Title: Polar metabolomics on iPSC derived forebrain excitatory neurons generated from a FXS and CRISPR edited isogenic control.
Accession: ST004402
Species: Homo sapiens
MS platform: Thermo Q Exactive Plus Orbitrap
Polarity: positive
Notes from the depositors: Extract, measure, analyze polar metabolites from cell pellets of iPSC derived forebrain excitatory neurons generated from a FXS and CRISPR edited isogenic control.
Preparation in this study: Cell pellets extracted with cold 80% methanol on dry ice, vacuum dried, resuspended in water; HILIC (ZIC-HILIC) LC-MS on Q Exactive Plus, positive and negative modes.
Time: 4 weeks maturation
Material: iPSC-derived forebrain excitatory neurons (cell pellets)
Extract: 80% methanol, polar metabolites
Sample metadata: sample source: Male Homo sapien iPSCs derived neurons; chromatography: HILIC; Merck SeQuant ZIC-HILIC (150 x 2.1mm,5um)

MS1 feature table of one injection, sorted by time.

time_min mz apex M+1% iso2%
11.26 208.170 3.4e4 - -
11.26 332.885 2.9e4 - -
11.28 118.082 7.0e4 - -
11.28 74.095 6.3e4 - -
11.28 373.911 6.2e4 - -
11.28 228.123 2.5e4 - -
11.28 159.100 2.4e4 - -
11.28 170.081 2.2e4 - -
11.28 97.085 2.1e4 - -
11.31 286.237 2.7e4 - -
11.31 74.103 2.5e4 - -
11.31 156.150 2.5e4 - -
11.33 213.123 3.1e4 - -
11.33 194.137 2.8e4 - -
11.33 83.050 2.1e4 - -
11.36 380.858 8.1e4 - -
11.36 147.065 2.6e4 - -
11.36 244.896 2.4e4 - -
11.36 456.840 2.0e4 - -
11.38 183.975 4.8e4 - -
11.38 186.149 2.2e4 - -
11.40 95.061 4.1e5 - -
11.40 240.925 3.5e4 - -
11.40 237.955 3.4e4 - -
11.40 82.066 2.9e4 - -
11.40 179.118 2.4e4 - -
11.40 181.097 2.3e4 - -
11.40 112.112 2.3e4 - -
11.40 252.159 2.1e4 - -
11.40 240.171 1.9e4 - -
11.40 170.093 1.7e4 - -
11.43 96.081 2.1e5 - -
11.43 395.893 3.7e4 - -
11.43 87.045 2.9e4 - -
11.43 227.102 2.7e4 - -
11.43 373.322 2.5e4 - -
11.43 212.109 2.3e4 - -
11.43 398.265 2.1e4 - -
11.43 112.059 1.8e4 - -
11.45 382.865 8.3e4 - -
11.45 122.060 1.8e4 - -
11.48 379.916 8.7e4 - -
11.48 458.848 6.6e4 - -
11.48 205.004 4.0e4 - -
11.48 196.133 2.3e4 - -
11.48 401.898 1.8e4 - -
11.48 502.825 1.8e4 - -
11.50 189.160 3.6e5 10 -
11.50 118.090 1.6e5 - -
11.50 174.055 1.5e4 - -
11.53 265.139 4.0e4 - -
11.53 496.807 3.1e4 - -
11.53 256.890 2.7e4 - -
11.53 173.165 2.6e4 - -
11.53 137.059 2.1e4 - -
11.53 192.102 1.9e4 - -
11.55 235.080 2.4e4 - -
11.55 183.113 2.2e4 - -
11.55 285.181 2.1e4 - -
11.55 167.107 2.0e4 - -
11.57 100.112 4.0e5 - -
11.57 165.068 2.6e4 - -
11.57 142.052 1.7e4 - -
11.60 70.066 2.3e5 9 -
11.60 222.112 4.7e4 - -
11.60 452.843 4.5e4 - -
11.60 236.957 4.2e4 - -
11.60 124.938 3.2e4 - -
11.60 150.128 2.3e4 - -
11.60 340.267 2.2e4 - -
11.60 118.128 1.8e4 - -
11.60 153.091 1.8e4 - -
11.60 529.986 1.6e4 - -
11.62 203.184 2.9e4 - -
11.62 166.098 2.8e4 - -
11.62 163.098 2.6e4 - -
11.65 402.840 4.5e4 - -
11.65 189.123 2.9e4 - -
11.65 244.896 2.8e4 - -
11.65 186.112 2.7e4 - -
11.65 120.056 2.5e4 - -
11.67 262.907 2.5e5 - -
11.67 133.097 2.3e5 - -
11.67 120.091 4.9e4 - -
11.67 74.091 2.8e4 - -
11.67 118.074 2.7e4 - -
11.67 183.169 2.1e4 - -
11.67 119.093 1.6e4 - -
11.70 114.092 4.4e5 - -
11.70 185.990 3.4e4 - -
11.70 149.082 3.2e4 - -
11.70 131.082 2.4e4 - -
11.70 242.175 2.0e4 - -
11.70 180.138 1.8e4 - -
11.70 118.099 1.7e4 - -
11.72 144.982 2.5e5 - -
11.72 118.091 7.3e4 - -
11.72 436.866 5.3e4 - -
11.72 103.087 4.0e4 - -
11.72 118.069 3.1e4 - -
11.72 200.201 3.0e4 - -
11.72 439.882 2.1e4 - -
11.74 300.983 7.6e4 - -
11.74 185.128 4.5e4 - -
11.74 474.826 4.3e4 - -
11.74 284.889 3.7e4 - -
11.74 239.106 3.5e4 - -
11.74 276.188 1.8e4 - -
11.77 369.249 6.2e4 - -
11.77 162.076 2.5e4 - -
11.77 238.144 2.4e4 - -
11.77 235.180 1.6e4 - -
11.79 319.898 4.9e4 - -
11.79 281.939 4.9e4 - -
11.79 197.129 3.1e4 - -
11.79 182.118 1.7e4 - -
11.82 112.112 2.3e4 - -
11.84 236.995 2.9e4 - -
11.84 148.087 2.9e4 - -
11.84 151.035 2.8e4 - -
11.84 82.066 2.3e4 - -
11.84 187.108 2.2e4 - -
11.84 200.128 1.8e4 - -
11.86 360.871 2.8e4 - -
11.86 181.097 2.3e4 - -
11.86 203.107 1.8e4 - -
11.89 95.061 4.0e5 - -
11.89 376.848 4.6e4 - -
11.89 212.109 2.0e4 - -
11.91 322.873 4.4e4 - -
11.94 115.050 3.7e4 - -
11.94 357.249 2.9e4 - -
11.94 107.049 2.3e4 - -
11.94 192.102 2.1e4 - -
11.94 119.049 1.7e4 - -
11.96 156.042 5.6e4 - -
11.96 480.830 4.8e4 - -
11.96 260.011 2.5e4 - -
11.96 98.985 2.2e4 - -
11.96 184.133 1.6e4 - -
11.99 100.112 4.1e5 - -
11.99 144.102 5.7e4 - -
11.99 354.036 4.6e4 - -
11.99 293.945 3.7e4 - -
11.99 208.170 3.6e4 - -
11.99 256.890 3.6e4 - -
11.99 232.169 2.8e4 - -
11.99 144.928 2.5e4 - -
11.99 136.950 2.2e4 - -
12.01 81.070 2.6e4 - -
12.01 211.200 2.4e4 - -
12.01 251.200 1.8e4 - -
12.01 290.269 1.8e4 - -
12.03 303.921 5.9e4 - -
12.03 161.128 4.1e4 - -
12.03 401.897 2.7e4 - -
12.03 285.181 2.3e4 - -
12.06 278.202 2.5e4 - -
12.08 204.008 3.3e4 - -
12.08 405.009 2.8e4 - -
12.08 308.091 2.5e4 - -
12.08 182.118 2.3e4 - -
12.08 116.127 1.8e4 - -
12.08 276.975 1.8e4 - -
12.11 114.092 4.3e5 - -
12.11 398.265 2.7e4 - -
12.13 100.112 4.2e5 - -
12.13 124.041 8.8e4 - -
12.13 221.017 3.7e4 - -
12.13 131.082 2.6e4 - -
12.16 382.853 2.9e4 - -
12.16 175.144 2.9e4 - -
12.16 159.100 2.2e4 - -
12.16 104.104 2.2e4 - -
12.16 219.983 2.0e4 - -
12.18 297.916 8.8e4 - -
12.18 186.912 4.6e4 - -
12.18 198.906 4.0e4 - -
12.18 156.150 2.8e4 - -
12.18 140.021 2.6e4 - -
12.18 104.037 2.5e4 - -
12.18 160.116 2.3e4 - -
12.18 126.103 1.9e4 - -
12.20 243.158 2.0e4 - -
12.20 252.159 1.8e4 - -
12.23 146.980 2.8e5 - -
12.23 259.957 4.2e4 - -
12.23 172.146 3.0e4 - -
12.23 278.910 2.2e4 - -
12.23 171.157 2.0e4 - -
12.23 190.134 1.9e4 - -
12.25 100.112 4.3e5 - -
12.25 176.924 3.2e4 - -
12.25 75.102 1.7e4 - -
12.28 95.061 3.9e5 - -
12.28 137.071 3.9e5 - -
12.28 222.920 3.2e4 - -
12.28 398.830 3.0e4 - -
12.28 163.098 1.9e4 - -
12.30 300.892 8.2e4 - -
